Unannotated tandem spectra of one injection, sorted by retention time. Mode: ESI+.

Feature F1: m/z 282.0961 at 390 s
mass=152.9704, height=2
mass=163.0786, height=4
mass=180.0005, height=13
mass=264.1619, height=100
mass=265.1482, height=15

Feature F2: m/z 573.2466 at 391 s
mass=260.9918, height=10
mass=274.9261, height=10
mass=296.0546, height=4
mass=412.2624, height=4
mass=473.1913, height=6
mass=497.0636, height=6
mass=512.9822, height=6
mass=513.9591, height=5
mass=514.9894, height=7
mass=527.0442, height=7
mass=539.9570, height=9
mass=540.9135, height=100
mass=541.9227, height=36
mass=542.9840, height=7
mass=553.9128, height=14
mass=554.9741, height=16
mass=556.2504, height=7
mass=557.8940, height=6

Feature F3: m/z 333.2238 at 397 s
mass=300.9905, height=34
mass=301.9312, height=5
mass=318.9477, height=100
mass=319.9733, height=16

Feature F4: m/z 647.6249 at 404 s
mass=462.2312, height=4
mass=500.3116, height=5
mass=557.2355, height=28
mass=558.2682, height=10
mass=575.2258, height=7
mass=585.2421, height=23
mass=586.3088, height=7
mass=601.2766, height=19
mass=602.2947, height=7
mass=603.2251, height=100
mass=604.2292, height=33
mass=605.2941, height=9
mass=611.2643, height=6
mass=612.2558, height=5
mass=619.2497, height=15
mass=620.2289, height=8
mass=629.2339, height=91
mass=630.2543, height=34

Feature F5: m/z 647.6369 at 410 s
mass=500.2638, height=6
mass=506.2518, height=4
mass=557.2888, height=32
mass=558.2698, height=9
mass=575.2543, height=10
mass=585.2708, height=20
mass=586.2473, height=4
mass=601.3051, height=19
mass=602.3420, height=6
mass=603.2550, height=100
mass=604.2692, height=36
mass=605.1556, height=6
mass=611.2697, height=9
mass=619.3425, height=16
mass=620.3552, height=5
mass=629.2531, height=91
mass=630.2382, height=32
mass=631.3042, height=10

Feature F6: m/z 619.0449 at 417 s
mass=476.2957, height=4
mass=486.2183, height=3
mass=500.1882, height=4
mass=526.9176, height=8
mass=527.9554, height=9
mass=554.9404, height=57
mass=555.9500, height=14
mass=571.2782, height=11
mass=572.2691, height=3
mass=586.9532, height=100
mass=587.9539, height=37
mass=589.2947, height=19
mass=590.2815, height=12
mass=599.1755, height=14
mass=600.9649, height=9
mass=602.0038, height=3
mass=602.9119, height=5
mass=617.2524, height=8

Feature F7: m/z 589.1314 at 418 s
mass=169.0818, height=3
mass=181.0463, height=10
mass=197.0264, height=2
mass=209.0905, height=15
mass=261.0142, height=7
mass=268.0578, height=10
mass=294.1353, height=9
mass=321.2371, height=4
mass=322.0999, height=100
mass=323.1336, height=15
mass=365.0725, height=3
mass=381.1575, height=21
mass=393.1617, height=54
mass=394.1420, height=7
mass=405.1024, height=3
mass=476.2457, height=5
mass=556.9544, height=6
mass=571.2126, height=5

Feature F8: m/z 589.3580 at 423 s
mass=181.0779, height=8
mass=209.0397, height=15
mass=268.1058, height=13
mass=294.0246, height=6
mass=322.0907, height=100
mass=323.0787, height=19
mass=381.1245, height=21
mass=382.1976, height=3
mass=392.4478, height=3
mass=393.1132, height=65
mass=394.1562, height=9
mass=476.1994, height=7
mass=509.9798, height=5
mass=511.9645, height=6
mass=537.8569, height=4
mass=541.9518, height=5
mass=569.9597, height=8
mass=571.2479, height=3

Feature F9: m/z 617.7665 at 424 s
mass=476.2517, height=38
mass=477.2278, height=16
mass=486.2498, height=16
mass=500.2428, height=13
mass=501.2703, height=9
mass=504.2040, height=11
mass=526.9709, height=13
mass=554.9227, height=18
mass=556.9255, height=34
mass=557.9965, height=11
mass=571.3270, height=52
mass=572.3312, height=15
mass=586.9484, height=47
mass=588.8715, height=14
mass=589.2483, height=100
mass=590.2449, height=41
mass=599.2428, height=57
mass=600.2266, height=16

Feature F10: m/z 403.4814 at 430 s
mass=211.1642, height=5
mass=223.0897, height=6
mass=235.0678, height=6
mass=241.0531, height=13
mass=253.1392, height=8
mass=289.0933, height=5
mass=291.1627, height=7
mass=309.1393, height=7
mass=327.1923, height=16
mass=339.2538, height=8
mass=349.1696, height=15
mass=350.2146, height=5
mass=355.1945, height=12
mass=367.2019, height=43
mass=368.1661, height=10
mass=373.1824, height=9
mass=385.1889, height=100
mass=386.1336, height=16

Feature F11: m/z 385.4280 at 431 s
mass=223.1050, height=6
mass=241.0694, height=16
mass=243.1994, height=5
mass=253.0821, height=13
mass=255.0953, height=5
mass=257.1619, height=8
mass=259.0695, height=8
mass=261.0940, height=5
mass=267.1114, height=5
mass=271.0884, height=5
mass=293.0150, height=5
mass=331.1403, height=11
mass=339.2010, height=5
mass=349.2035, height=28
mass=350.1274, height=9
mass=355.1887, height=5
mass=367.1783, height=100
mass=368.2219, height=22

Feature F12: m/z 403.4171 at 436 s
mass=241.1066, height=12
mass=247.1932, height=6
mass=253.1259, height=9
mass=271.0829, height=7
mass=327.1819, height=13
mass=331.2051, height=8
mass=337.1648, height=7
mass=339.2288, height=8
mass=345.1566, height=9
mass=349.1627, height=27
mass=355.1895, height=30
mass=367.1667, height=67
mass=368.1436, height=18
mass=373.1815, height=14
mass=383.1840, height=26
mass=384.1803, height=11
mass=385.1686, height=100
mass=386.2112, height=21

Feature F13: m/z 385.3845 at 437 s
mass=223.0571, height=7
mass=241.1008, height=17
mass=253.0645, height=11
mass=255.0710, height=5
mass=257.1446, height=12
mass=259.0825, height=11
mass=271.0277, height=7
mass=272.2372, height=4
mass=309.2003, height=6
mass=311.1450, height=5
mass=327.1548, height=5
mass=331.1776, height=5
mass=349.2342, height=22
mass=355.1108, height=6
mass=356.1435, height=4
mass=366.1241, height=9
mass=367.1902, height=100
mass=368.2117, height=17

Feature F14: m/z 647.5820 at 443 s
mass=500.2905, height=6
mass=501.2836, height=5
mass=557.2706, height=18
mass=558.2338, height=10
mass=575.2861, height=8
mass=585.2245, height=16
mass=586.2357, height=6
mass=601.2711, height=14
mass=602.2667, height=6
mass=603.2357, height=100
mass=604.2410, height=33
mass=605.2599, height=13
mass=611.1956, height=8
mass=619.2471, height=14
mass=620.2935, height=6
mass=629.2242, height=65
mass=630.2148, height=22
mass=631.2766, height=24

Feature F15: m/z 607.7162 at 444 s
mass=392.9448, height=2
mass=393.2117, height=3
mass=514.9368, height=3
mass=546.9648, height=14
mass=547.9457, height=7
mass=548.9553, height=3
mass=573.9174, height=4
mass=574.9722, height=3
mass=576.8694, height=2
mass=588.0460, height=3
mass=589.2275, height=100
mass=590.2118, height=32
mass=591.1652, height=7

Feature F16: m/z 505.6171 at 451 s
mass=273.1722, height=7
mass=333.9695, height=7
mass=351.1472, height=7
mass=358.2558, height=7
mass=359.1352, height=69
mass=360.1103, height=7
mass=377.2170, height=90
mass=378.1937, height=25
mass=393.3556, height=7
mass=444.3788, height=7
mass=460.2021, height=100
mass=461.2321, height=36
mass=468.0376, height=7
mass=486.1308, height=7
mass=487.1199, height=13
mass=488.1631, height=97
mass=489.2564, height=25
mass=490.2265, height=7

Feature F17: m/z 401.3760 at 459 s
mass=199.0440, height=32
mass=227.0678, height=24
mass=255.1603, height=17
mass=259.0027, height=16
mass=289.1072, height=13
mass=339.0899, height=15
mass=340.1100, height=19
mass=352.0366, height=20
mass=364.1734, height=16
mass=365.1992, height=27
mass=366.0958, height=20
mass=368.0671, height=26
mass=368.9514, height=26
mass=371.1897, height=18
mass=382.0982, height=56
mass=383.1738, height=100
mass=384.0243, height=29
mass=399.2013, height=17

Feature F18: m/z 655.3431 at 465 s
mass=295.9983, height=6
mass=310.0444, height=10
mass=323.9189, height=4
mass=353.9123, height=19
mass=354.9492, height=12
mass=536.9390, height=43
mass=537.9459, height=19
mass=538.9203, height=6
mass=550.9265, height=8
mass=551.9335, height=4
mass=553.0332, height=6
mass=592.8898, height=4
mass=594.8734, height=4
mass=610.9840, height=14
mass=624.9423, height=7
mass=626.9096, height=100
mass=627.9097, height=31
mass=628.9037, height=5

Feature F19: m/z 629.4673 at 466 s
mass=377.2116, height=13
mass=387.2248, height=28
mass=415.1535, height=14
mass=458.0979, height=13
mass=490.2190, height=58
mass=500.2458, height=65
mass=501.2902, height=22
mass=557.2820, height=99
mass=558.2356, height=39
mass=583.2812, height=21
mass=585.2704, height=50
mass=586.3153, height=15
mass=601.2432, height=85
mass=602.2466, height=30
mass=603.3053, height=100
mass=611.1496, height=40
mass=612.1841, height=17
mass=613.2485, height=34

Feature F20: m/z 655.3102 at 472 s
mass=294.9293, height=2
mass=295.9737, height=3
mass=309.9890, height=7
mass=353.9724, height=18
mass=354.9420, height=9
mass=536.9559, height=47
mass=537.9209, height=10
mass=538.8889, height=3
mass=552.0105, height=4
mass=595.9330, height=4
mass=610.9194, height=5
mass=626.8961, height=100
mass=627.9237, height=37
mass=628.9158, height=5

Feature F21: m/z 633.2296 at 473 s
mass=245.0044, height=12
mass=260.9266, height=6
mass=272.8968, height=6
mass=286.9243, height=8
mass=300.9606, height=6
mass=304.9647, height=4
mass=318.9795, height=23
mass=333.0055, height=14
mass=333.9861, height=4
mass=347.0188, height=79
mass=347.9810, height=15
mass=528.9521, height=3
mass=572.9187, height=8
mass=602.9855, height=12
mass=604.1647, height=4
mass=604.8953, height=100
mass=605.8812, height=28
mass=616.9431, height=7

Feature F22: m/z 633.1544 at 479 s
mass=318.9842, height=17
mass=332.9814, height=20
mass=347.0136, height=68
mass=347.9779, height=13
mass=527.0435, height=8
mass=544.0021, height=10
mass=558.9973, height=67
mass=570.9800, height=9
mass=572.9552, height=22
mass=600.9454, height=12
mass=601.8871, height=12
mass=602.9994, height=83
mass=604.3241, height=9
mass=604.9347, height=100
mass=605.9406, height=15
mass=613.2800, height=8
mass=616.3345, height=9
mass=616.9389, height=36

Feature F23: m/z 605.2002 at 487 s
mass=423.1458, height=26
mass=529.0332, height=7
mass=531.0116, height=13
mass=545.9652, height=9
mass=546.9354, height=31
mass=547.8997, height=9
mass=561.0266, height=29
mass=562.0094, height=9
mass=571.9034, height=62
mass=572.9181, height=54
mass=573.0485, height=10
mass=573.9478, height=17
mass=578.5359, height=7
mass=586.1332, height=17
mass=586.9972, height=100
mass=587.9830, height=39
mass=588.9673, height=11
mass=589.8801, height=16

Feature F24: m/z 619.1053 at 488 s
mass=260.9762, height=12
mass=421.2812, height=8
mass=423.1203, height=29
mass=424.1513, height=10
mass=534.2911, height=11
mass=541.0097, height=9
mass=554.9486, height=22
mass=573.0018, height=67
mass=574.0298, height=32
mass=584.9778, height=37
mass=585.9860, height=26
mass=586.9454, height=100
mass=587.9366, height=33
mass=588.9620, height=21
mass=600.9666, height=15
mass=601.9166, height=7
mass=603.9249, height=16
mass=604.9376, height=7

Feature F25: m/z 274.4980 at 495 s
mass=102.1023, height=19
mass=106.0880, height=25
mass=144.0259, height=32
mass=173.0373, height=9
mass=174.1461, height=80
mass=175.0185, height=8
mass=199.0500, height=7
mass=223.0506, height=20
mass=228.0258, height=14
mass=230.9694, height=13
mass=241.0186, height=19
mass=245.0766, height=11
mass=245.8655, height=8
mass=246.8031, height=12
mass=247.1719, height=11
mass=255.1167, height=44
mass=256.2106, height=100
mass=257.0314, height=13

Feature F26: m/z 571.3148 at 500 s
mass=510.9647, height=32
mass=511.9865, height=15
mass=513.0074, height=5
mass=523.9500, height=2
mass=526.8762, height=2
mass=538.9700, height=16
mass=539.9994, height=6
mass=540.9954, height=8
mass=542.9554, height=3
mass=555.9303, height=100
mass=556.9338, height=29
mass=557.9069, height=7

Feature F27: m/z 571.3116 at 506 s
mass=496.9045, height=3
mass=510.9529, height=27
mass=511.9512, height=10
mass=512.9720, height=4
mass=523.9670, height=2
mass=524.9451, height=2
mass=527.9764, height=2
mass=538.9384, height=16
mass=539.9801, height=8
mass=540.9354, height=7
mass=555.9408, height=100
mass=556.9297, height=31
mass=557.9973, height=7

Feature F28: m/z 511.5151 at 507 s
mass=209.0955, height=3
mass=214.0247, height=59
mass=215.0254, height=9
mass=232.0511, height=6
mass=271.8076, height=2
mass=285.0882, height=2
mass=365.1310, height=2
mass=366.0911, height=3
mass=381.1320, height=4
mass=399.2747, height=2
mass=400.2343, height=8
mass=408.1158, height=3
mass=483.3018, height=2
mass=493.0566, height=3
mass=493.2412, height=7
mass=494.2041, height=100
mass=495.2030, height=32
mass=496.2219, height=4

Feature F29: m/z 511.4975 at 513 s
mass=214.0189, height=48
mass=214.9934, height=9
mass=232.0940, height=5
mass=365.2140, height=4
mass=381.1267, height=4
mass=400.2998, height=7
mass=411.8347, height=3
mass=427.1437, height=3
mass=453.2533, height=3
mass=473.8347, height=3
mass=476.0289, height=4
mass=482.0065, height=3
mass=483.1222, height=4
mass=492.0507, height=4
mass=493.2635, height=13
mass=494.2261, height=100
mass=495.2024, height=37
mass=496.2679, height=3

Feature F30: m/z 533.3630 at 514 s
mass=386.1757, height=10
mass=387.1680, height=33
mass=388.1805, height=8
mass=405.2273, height=91
mass=406.2279, height=24
mass=459.1538, height=9
mass=488.2473, height=100
mass=489.2424, height=22
mass=490.2395, height=9
mass=510.4765, height=8
mass=514.4051, height=11
mass=514.9913, height=41
mass=516.2129, height=80
mass=517.0009, height=17
mass=517.2607, height=18
mass=522.9455, height=10
mass=523.9792, height=7
mass=524.4519, height=7

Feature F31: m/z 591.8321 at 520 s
mass=214.0534, height=28
mass=232.0661, height=75
mass=233.1353, height=52
mass=234.1211, height=9
mass=332.1880, height=22
mass=342.1488, height=9
mass=360.1791, height=62
mass=361.1802, height=15
mass=445.2290, height=26
mass=453.1584, height=13
mass=532.9141, height=7
mass=546.9963, height=7
mass=561.8954, height=37
mass=562.9697, height=15
mass=573.2716, height=38
mass=574.2476, height=100
mass=575.2051, height=34
mass=576.1904, height=7

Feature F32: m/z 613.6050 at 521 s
mass=351.0919, height=5
mass=354.2379, height=15
mass=362.1440, height=6
mass=381.2121, height=8
mass=390.0904, height=8
mass=407.1210, height=20
mass=408.1468, height=5
mass=466.2633, height=18
mass=467.2513, height=55
mass=468.1980, height=15
mass=485.2594, height=80
mass=486.2642, height=22
mass=552.2822, height=6
mass=568.2668, height=100
mass=569.2582, height=27
mass=570.2126, height=8
mass=596.2385, height=95
mass=597.2729, height=33

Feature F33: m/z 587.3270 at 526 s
mass=302.9406, height=6
mass=330.9625, height=42
mass=331.9633, height=11
mass=441.1854, height=2
mass=522.9077, height=2
mass=527.0091, height=11
mass=527.9230, height=6
mass=542.2954, height=3
mass=554.9180, height=100
mass=555.9039, height=31
mass=556.9309, height=5
mass=570.2308, height=2
mass=571.0303, height=3

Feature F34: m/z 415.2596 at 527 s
mass=115.0261, height=4
mass=117.1121, height=3
mass=119.0965, height=100
mass=120.0673, height=12
mass=127.0425, height=7
mass=133.0625, height=15
mass=196.0504, height=3
mass=200.1220, height=3
mass=214.0508, height=4
mass=246.9874, height=5
mass=259.0378, height=7
mass=276.9915, height=11
mass=279.0812, height=6
mass=295.0119, height=36
mass=296.0331, height=4
mass=300.1097, height=7
mass=397.1389, height=16
mass=398.0985, height=3

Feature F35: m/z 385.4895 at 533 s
mass=185.0978, height=6
mass=223.0977, height=10
mass=225.1302, height=6
mass=235.0886, height=6
mass=241.0666, height=12
mass=243.0954, height=5
mass=253.0883, height=11
mass=255.1103, height=11
mass=259.1026, height=9
mass=265.1262, height=6
mass=271.1580, height=7
mass=273.1271, height=7
mass=309.1480, height=6
mass=311.1431, height=6
mass=349.1736, height=17
mass=355.1693, height=7
mass=367.1846, height=100
mass=368.2096, height=17

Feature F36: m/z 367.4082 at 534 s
mass=223.1083, height=16
mass=225.1154, height=22
mass=235.1045, height=13
mass=237.0985, height=18
mass=239.0698, height=20
mass=241.0863, height=24
mass=249.1080, height=15
mass=253.0979, height=29
mass=255.1564, height=13
mass=257.1009, height=13
mass=267.0580, height=13
mass=293.1814, height=16
mass=295.1695, height=12
mass=309.0924, height=12
mass=331.1809, height=15
mass=339.2399, height=12
mass=349.1736, height=100
mass=350.1514, height=15

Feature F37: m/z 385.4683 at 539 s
mass=223.0906, height=6
mass=225.1144, height=6
mass=235.0485, height=6
mass=239.1035, height=7
mass=241.1425, height=14
mass=253.0975, height=11
mass=255.0606, height=9
mass=259.1370, height=9
mass=271.1147, height=13
mass=273.1053, height=9
mass=309.1371, height=5
mass=321.2127, height=5
mass=331.1743, height=7
mass=337.1883, height=5
mass=349.1668, height=17
mass=355.1678, height=11
mass=367.1689, height=100
mass=368.1823, height=18

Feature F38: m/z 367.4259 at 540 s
mass=211.0847, height=17
mass=223.0982, height=34
mass=225.0560, height=20
mass=227.0996, height=14
mass=239.0717, height=27
mass=241.0774, height=52
mass=249.1273, height=17
mass=251.0674, height=25
mass=253.0974, height=33
mass=255.0458, height=16
mass=257.0407, height=16
mass=275.1137, height=15
mass=291.1207, height=21
mass=309.1195, height=26
mass=321.1790, height=14
mass=331.1816, height=20
mass=349.2140, height=100
mass=350.1968, height=22

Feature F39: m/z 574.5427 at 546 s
mass=286.9892, height=40
mass=287.9754, height=7
mass=429.2487, height=15
mass=447.2397, height=22
mass=448.2132, height=6
mass=517.0228, height=9
mass=530.2603, height=39
mass=531.0084, height=10
mass=531.2998, height=10
mass=540.9910, height=58
mass=542.0078, height=36
mass=542.9850, height=12
mass=554.9852, height=100
mass=556.0213, height=34
mass=556.2190, height=16
mass=557.0515, height=17
mass=558.1888, height=37
mass=559.2557, height=7

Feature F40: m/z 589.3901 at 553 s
mass=280.0731, height=7
mass=325.1100, height=12
mass=330.2171, height=15
mass=357.1868, height=9
mass=358.2483, height=7
mass=376.2209, height=7
mass=421.1634, height=11
mass=442.2748, height=16
mass=443.2645, height=48
mass=444.2082, height=14
mass=461.2807, height=79
mass=462.2443, height=22
mass=544.2662, height=100
mass=545.2578, height=39
mass=546.3183, height=11
mass=571.2642, height=7
mass=572.2603, height=94
mass=573.2356, height=33

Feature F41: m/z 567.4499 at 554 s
mass=214.0626, height=22
mass=215.0426, height=7
mass=232.0883, height=19
mass=290.1942, height=3
mass=318.1862, height=100
mass=319.2023, height=19
mass=336.1945, height=6
mass=337.1974, height=2
mass=354.0856, height=3
mass=421.2853, height=9
mass=422.1944, height=3
mass=437.1866, height=4
mass=439.2555, height=3
mass=532.2346, height=5
mass=549.3143, height=12
mass=550.2395, height=68
mass=551.2239, height=20

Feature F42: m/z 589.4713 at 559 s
mass=325.0538, height=10
mass=330.2447, height=15
mass=331.2172, height=8
mass=357.2442, height=16
mass=358.2310, height=10
mass=376.2392, height=8
mass=421.1625, height=16
mass=442.2369, height=13
mass=443.2126, height=48
mass=444.2074, height=17
mass=461.2567, height=95
mass=462.2612, height=33
mass=544.2527, height=100
mass=545.2427, height=37
mass=546.2188, height=9
mass=571.2171, height=24
mass=572.2324, height=97
mass=573.2806, height=26

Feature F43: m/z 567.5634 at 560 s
mass=213.7603, height=3
mass=214.0630, height=30
mass=214.9664, height=5
mass=215.9795, height=4
mass=231.9940, height=14
mass=265.1634, height=5
mass=285.0446, height=3
mass=318.1555, height=100
mass=319.1379, height=19
mass=336.2033, height=7
mass=354.1571, height=4
mass=392.2108, height=3
mass=421.2409, height=10
mass=437.1730, height=5
mass=532.3442, height=4
mass=549.2850, height=22
mass=550.2505, height=80
mass=551.1752, height=25

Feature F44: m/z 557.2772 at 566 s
mass=513.0800, height=7
mass=514.0392, height=2
mass=525.0304, height=43
mass=526.0132, height=37
mass=527.0585, height=8
mass=538.9727, height=100
mass=539.9573, height=36
mass=540.9949, height=6

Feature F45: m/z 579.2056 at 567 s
mass=354.0938, height=4
mass=480.2277, height=5
mass=530.9554, height=18
mass=531.8893, height=4
mass=546.9998, height=9
mass=547.9531, height=100
mass=548.9531, height=62
mass=549.9379, height=16
mass=560.9032, height=6
mass=570.8969, height=3

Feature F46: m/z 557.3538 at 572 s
mass=272.9952, height=5
mass=286.9708, height=12
mass=511.0132, height=3
mass=513.0246, height=8
mass=525.0323, height=41
mass=525.9839, height=32
mass=527.0070, height=10
mass=538.9781, height=100
mass=539.9682, height=34
mass=540.9797, height=8

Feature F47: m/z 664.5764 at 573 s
mass=217.9786, height=11
mass=219.9699, height=8
mass=236.1103, height=6
mass=336.0943, height=85
mass=337.1494, height=13
mass=338.0558, height=36
mass=354.0976, height=30
mass=433.1382, height=6
mass=449.1866, height=26
mass=450.1760, height=9
mass=451.1753, height=63
mass=452.1658, height=16
mass=549.1748, height=68
mass=550.2349, height=11
mass=551.1926, height=100
mass=552.2072, height=42
mass=553.1724, height=7
mass=564.1710, height=28

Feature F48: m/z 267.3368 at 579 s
mass=105.0190, height=28
mass=109.0578, height=48
mass=112.1156, height=27
mass=152.9019, height=38
mass=154.0103, height=66
mass=155.0199, height=100
mass=190.9380, height=46
mass=201.1157, height=25
mass=206.1095, height=30
mass=210.7562, height=43
mass=211.0031, height=49
mass=220.9299, height=28
mass=228.9634, height=26
mass=237.1311, height=59
mass=239.1285, height=35
mass=249.2225, height=37
mass=249.9878, height=45
mass=250.1476, height=48

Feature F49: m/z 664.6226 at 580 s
mass=336.1299, height=30
mass=338.0931, height=35
mass=354.1381, height=29
mass=356.1055, height=9
mass=449.2069, height=9
mass=451.1339, height=31
mass=467.1842, height=13
mass=537.2142, height=12
mass=549.1935, height=14
mass=551.1929, height=100
mass=552.2164, height=28
mass=553.2273, height=9
mass=564.2268, height=18
mass=565.1724, height=7
mass=567.2452, height=22
mass=606.1781, height=13
mass=607.2318, height=20
mass=646.3090, height=8

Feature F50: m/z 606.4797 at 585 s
mass=190.0270, height=4
mass=217.9243, height=3
mass=280.0598, height=4
mass=308.0615, height=46
mass=309.0317, height=10
mass=310.0661, height=4
mass=336.1090, height=42
mass=337.1128, height=9
mass=354.1376, height=3
mass=393.0806, height=18
mass=394.1716, height=5
mass=421.1618, height=45
mass=422.2114, height=12
mass=493.1324, height=59
mass=494.0737, height=7
mass=521.1795, height=100
mass=522.1881, height=28
mass=523.2432, height=3

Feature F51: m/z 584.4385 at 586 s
mass=168.0232, height=20
mass=186.0553, height=47
mass=187.0679, height=8
mass=196.0592, height=100
mass=197.0788, height=16
mass=214.0682, height=58
mass=215.0517, height=8
mass=371.1401, height=16
mass=372.1183, height=7
mass=399.1494, height=28
mass=400.1683, height=6
mass=417.1472, height=27
mass=417.8311, height=12
mass=471.2628, height=25
mass=472.2495, height=18
mass=499.1264, height=7
mass=556.2889, height=23
mass=557.2429, height=7

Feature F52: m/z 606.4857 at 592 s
mass=218.0751, height=10
mass=236.0420, height=4
mass=280.0210, height=12
mass=308.0926, height=43
mass=309.0998, height=12
mass=326.1147, height=8
mass=336.1132, height=31
mass=337.0833, height=4
mass=354.1419, height=4
mass=393.1429, height=34
mass=394.0806, height=6
mass=421.1654, height=24
mass=422.1729, height=6
mass=449.1968, height=10
mass=493.1548, height=84
mass=494.1391, height=24
mass=521.1846, height=100
mass=522.1633, height=37

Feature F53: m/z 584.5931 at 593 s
mass=168.0689, height=18
mass=186.0707, height=26
mass=196.0714, height=100
mass=197.0690, height=12
mass=214.0661, height=51
mass=215.0332, height=5
mass=371.1313, height=24
mass=372.0857, height=4
mass=389.0670, height=5
mass=399.0912, height=6
mass=417.1177, height=12
mass=427.2560, height=3
mass=445.2466, height=5
mass=471.1823, height=38
mass=472.1640, height=6
mass=499.1533, height=3
mass=556.2410, height=23
mass=557.2579, height=4

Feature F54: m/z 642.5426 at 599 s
mass=196.0665, height=8
mass=210.1019, height=6
mass=214.0499, height=4
mass=228.1099, height=4
mass=413.1302, height=4
mass=429.1993, height=10
mass=503.1680, height=3
mass=529.1047, height=6
mass=542.2588, height=15
mass=543.2355, height=7
mass=584.2456, height=14
mass=585.2068, height=5
mass=596.3373, height=6
mass=598.2074, height=4
mass=623.2781, height=4
mass=624.2345, height=100
mass=625.2200, height=33
mass=626.1213, height=6

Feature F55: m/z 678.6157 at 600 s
mass=336.1144, height=69
mass=338.0918, height=54
mass=350.1674, height=68
mass=352.0954, height=14
mass=354.1285, height=21
mass=368.1460, height=16
mass=451.1742, height=32
mass=463.1987, height=25
mass=465.1984, height=43
mass=551.2011, height=72
mass=552.1858, height=20
mass=563.2493, height=77
mass=564.2379, height=26
mass=565.1954, height=100
mass=566.1978, height=25
mass=567.1990, height=89
mass=578.1868, height=52
mass=579.2344, height=17

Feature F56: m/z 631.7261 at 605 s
mass=214.1569, height=13
mass=215.0310, height=10
mass=232.0848, height=26
mass=275.1852, height=52
mass=276.1801, height=9
mass=331.1996, height=15
mass=349.2584, height=17
mass=372.2972, height=12
mass=382.1730, height=11
mass=399.9940, height=13
mass=402.1252, height=14
mass=467.2260, height=8
mass=485.2426, height=26
mass=596.2542, height=14
mass=613.2726, height=34
mass=614.2447, height=100
mass=615.2484, height=30
mass=616.2841, height=17

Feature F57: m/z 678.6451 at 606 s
mass=218.0032, height=9
mass=336.0711, height=32
mass=338.0860, height=36
mass=352.0829, height=41
mass=353.1174, height=8
mass=354.0934, height=9
mass=370.1073, height=12
mass=449.1738, height=9
mass=451.1722, height=6
mass=465.1475, height=18
mass=551.1650, height=48
mass=552.1649, height=14
mass=553.1924, height=6
mass=565.1967, height=100
mass=566.1842, height=23
mass=567.2406, height=13
mass=578.2346, height=7
mass=660.3849, height=9

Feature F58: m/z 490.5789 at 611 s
mass=230.0493, height=2
mass=248.0189, height=3
mass=256.0093, height=4
mass=274.0879, height=3
mass=292.0010, height=5
mass=298.1277, height=3
mass=316.0999, height=3
mass=436.2211, height=19
mass=437.2348, height=8
mass=454.2545, height=84
mass=455.2516, height=37
mass=456.2713, height=8
mass=472.2327, height=100
mass=473.2322, height=35
mass=474.2167, height=4

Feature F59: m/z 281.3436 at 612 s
mass=105.0111, height=10
mass=107.0722, height=5
mass=109.0283, height=34
mass=123.0146, height=9
mass=124.9714, height=33
mass=136.0533, height=5
mass=137.0248, height=10
mass=147.1647, height=7
mass=151.0131, height=14
mass=153.0174, height=33
mass=167.0552, height=31
mass=168.0066, height=100
mass=169.0594, height=22
mass=173.0534, height=5
mass=178.9522, height=5
mass=201.0533, height=14
mass=220.9907, height=9
mass=224.7727, height=7

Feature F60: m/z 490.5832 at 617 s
mass=256.0274, height=4
mass=274.0748, height=2
mass=292.0222, height=5
mass=436.2209, height=12
mass=437.2083, height=4
mass=438.2890, height=2
mass=454.2431, height=75
mass=455.2351, height=25
mass=456.2365, height=7
mass=472.2625, height=100
mass=473.2290, height=37
mass=474.1974, height=7

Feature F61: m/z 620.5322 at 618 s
mass=308.0608, height=62
mass=309.1258, height=12
mass=322.0941, height=11
mass=350.1293, height=27
mass=351.1510, height=7
mass=393.0951, height=13
mass=407.1179, height=9
mass=435.1875, height=29
mass=436.1416, height=9
mass=463.1727, height=10
mass=493.1790, height=44
mass=494.2418, height=10
mass=507.1549, height=48
mass=508.2345, height=13
mass=521.1452, height=17
mass=535.1764, height=100
mass=536.1938, height=27
mass=537.3174, height=8

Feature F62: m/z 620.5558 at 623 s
mass=280.0593, height=8
mass=294.0570, height=13
mass=308.0979, height=47
mass=309.1146, height=8
mass=322.1288, height=22
mass=326.0412, height=8
mass=393.1327, height=8
mass=407.1516, height=28
mass=408.1335, height=7
mass=435.1582, height=29
mass=463.1490, height=8
mass=493.1853, height=44
mass=494.1870, height=11
mass=507.1949, height=100
mass=508.1753, height=20
mass=521.2200, height=13
mass=535.2006, height=42
mass=536.1921, height=14

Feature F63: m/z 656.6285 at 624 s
mass=196.0951, height=8
mass=210.1097, height=6
mass=212.0475, height=5
mass=214.0528, height=10
mass=228.1483, height=3
mass=425.2314, height=9
mass=427.1422, height=10
mass=428.2641, height=4
mass=475.2191, height=6
mass=529.2198, height=3
mass=543.2439, height=4
mass=556.2693, height=13
mass=598.2340, height=51
mass=599.2474, height=22
mass=612.1967, height=5
mass=638.2565, height=100
mass=639.2336, height=34
mass=640.2374, height=16

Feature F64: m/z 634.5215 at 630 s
mass=218.0683, height=14
mass=219.1284, height=3
mass=308.0685, height=28
mass=309.0925, height=4
mass=326.0146, height=9
mass=336.0825, height=69
mass=337.1213, height=12
mass=354.1175, height=11
mass=421.1787, height=44
mass=422.1680, height=7
mass=449.1569, height=15
mass=450.1557, height=7
mass=521.1813, height=100
mass=522.2196, height=27
mass=523.1832, height=3
mass=549.2217, height=50
mass=550.1629, height=16
mass=616.1326, height=3

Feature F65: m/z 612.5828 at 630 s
mass=186.0196, height=15
mass=187.0625, height=4
mass=196.0834, height=100
mass=197.0697, height=8
mass=214.0705, height=49
mass=215.1080, height=3
mass=314.0992, height=3
mass=399.0943, height=18
mass=400.1180, height=7
mass=417.0825, height=6
mass=427.1834, height=5
mass=445.1792, height=5
mass=499.2091, height=40
mass=500.2313, height=10
mass=501.1378, height=3
mass=584.2203, height=18
mass=585.2128, height=6
mass=594.2821, height=3

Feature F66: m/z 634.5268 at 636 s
mass=218.0605, height=10
mass=236.0646, height=3
mass=308.1052, height=33
mass=309.0752, height=5
mass=326.0920, height=3
mass=336.1072, height=74
mass=337.1089, height=19
mass=338.0918, height=4
mass=354.1732, height=8
mass=421.2077, height=51
mass=422.1773, height=6
mass=449.1717, height=18
mass=450.1555, height=4
mass=521.1877, height=100
mass=522.1857, height=20
mass=523.0937, height=3
mass=549.2233, height=63
mass=550.2040, height=12

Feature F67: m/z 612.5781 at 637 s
mass=186.0587, height=23
mass=187.1004, height=2
mass=196.0569, height=100
mass=197.0812, height=11
mass=214.0891, height=49
mass=215.1035, height=4
mass=286.0521, height=3
mass=399.1615, height=19
mass=400.0922, height=3
mass=417.0533, height=4
mass=427.2265, height=6
mass=445.0876, height=5
mass=499.2144, height=52
mass=500.2139, height=11
mass=527.1802, height=4
mass=584.2552, height=18
mass=585.2417, height=6
mass=593.1473, height=3

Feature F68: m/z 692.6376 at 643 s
mass=352.0537, height=2
mass=368.1156, height=3
mass=481.2176, height=3
mass=521.1156, height=3
mass=565.1415, height=2
mass=579.1360, height=5
mass=606.2960, height=4
mass=612.1857, height=3
mass=634.2490, height=100
mass=635.2217, height=31
mass=636.2686, height=7
mass=648.3123, height=2
mass=674.2617, height=11

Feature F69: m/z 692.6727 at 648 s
mass=350.1470, height=4
mass=352.1063, height=5
mass=481.1757, height=4
mass=517.2916, height=3
mass=521.1840, height=5
mass=565.1951, height=6
mass=567.2010, height=18
mass=579.1826, height=5
mass=581.1458, height=9
mass=612.2629, height=16
mass=613.2311, height=5
mass=622.1713, height=3
mass=634.2511, height=100
mass=635.2596, height=26
mass=636.2742, height=10
mass=648.2426, height=6
mass=673.2667, height=5
mass=674.2990, height=21

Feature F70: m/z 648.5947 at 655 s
mass=218.1213, height=11
mass=308.0848, height=12
mass=322.1287, height=28
mass=336.1013, height=48
mass=337.1161, height=14
mass=350.1077, height=12
mass=354.1570, height=8
mass=363.0494, height=6
mass=435.1747, height=47
mass=436.1858, height=14
mass=449.1846, height=11
mass=463.1476, height=45
mass=464.1686, height=12
mass=521.1711, height=27
mass=535.1898, height=100
mass=536.2255, height=23
mass=549.2145, height=36
mass=563.1890, height=17

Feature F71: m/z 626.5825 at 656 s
mass=186.0581, height=13
mass=196.0802, height=100
mass=197.0167, height=9
mass=210.0893, height=19
mass=214.0680, height=74
mass=314.1449, height=9
mass=384.9232, height=7
mass=385.1871, height=7
mass=413.1437, height=35
mass=414.2456, height=6
mass=431.1802, height=9
mass=485.1792, height=6
mass=513.2094, height=52
mass=514.2469, height=19
mass=526.2277, height=9
mass=598.2493, height=47
mass=599.2230, height=16
mass=608.1891, height=7

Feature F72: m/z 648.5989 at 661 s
mass=218.0306, height=8
mass=308.0496, height=24
mass=322.0938, height=17
mass=336.0773, height=44
mass=337.0616, height=7
mass=350.1098, height=33
mass=351.1752, height=9
mass=421.1344, height=10
mass=435.1467, height=40
mass=436.2585, height=7
mass=463.1602, height=54
mass=464.1558, height=10
mass=521.1487, height=45
mass=535.1614, height=100
mass=536.1915, height=20
mass=549.2509, height=16
mass=563.2122, height=46
mass=564.2605, height=14

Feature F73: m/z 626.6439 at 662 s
mass=182.0906, height=25
mass=186.1320, height=9
mass=196.0764, height=100
mass=197.0902, height=11
mass=199.9639, height=9
mass=210.0598, height=87
mass=211.0259, height=11
mass=214.0982, height=38
mass=214.9903, height=10
mass=228.0564, height=20
mass=399.1504, height=11
mass=413.1532, height=33
mass=414.2581, height=9
mass=427.2593, height=10
mass=485.2104, height=10
mass=499.2639, height=24
mass=513.2384, height=34
mass=598.2281, height=37

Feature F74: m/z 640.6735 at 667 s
mass=186.0939, height=4
mass=196.0730, height=100
mass=197.0864, height=13
mass=214.0989, height=48
mass=314.1031, height=7
mass=399.1917, height=3
mass=427.1829, height=26
mass=428.2386, height=5
mass=444.9978, height=6
mass=527.2330, height=36
mass=528.1991, height=10
mass=529.2736, height=2
mass=612.2898, height=15
mass=613.3141, height=5

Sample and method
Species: Fungi
Acquired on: amaZon X
Preparation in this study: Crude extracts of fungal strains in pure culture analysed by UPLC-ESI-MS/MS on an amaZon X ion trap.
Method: UPLC-ESI-MS/MS, amaZon X
Setting: root endosphere isolate
Material: crude extract of pure fungal culture
Dataset: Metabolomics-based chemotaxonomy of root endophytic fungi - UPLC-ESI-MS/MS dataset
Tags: Endophytes, Fungi
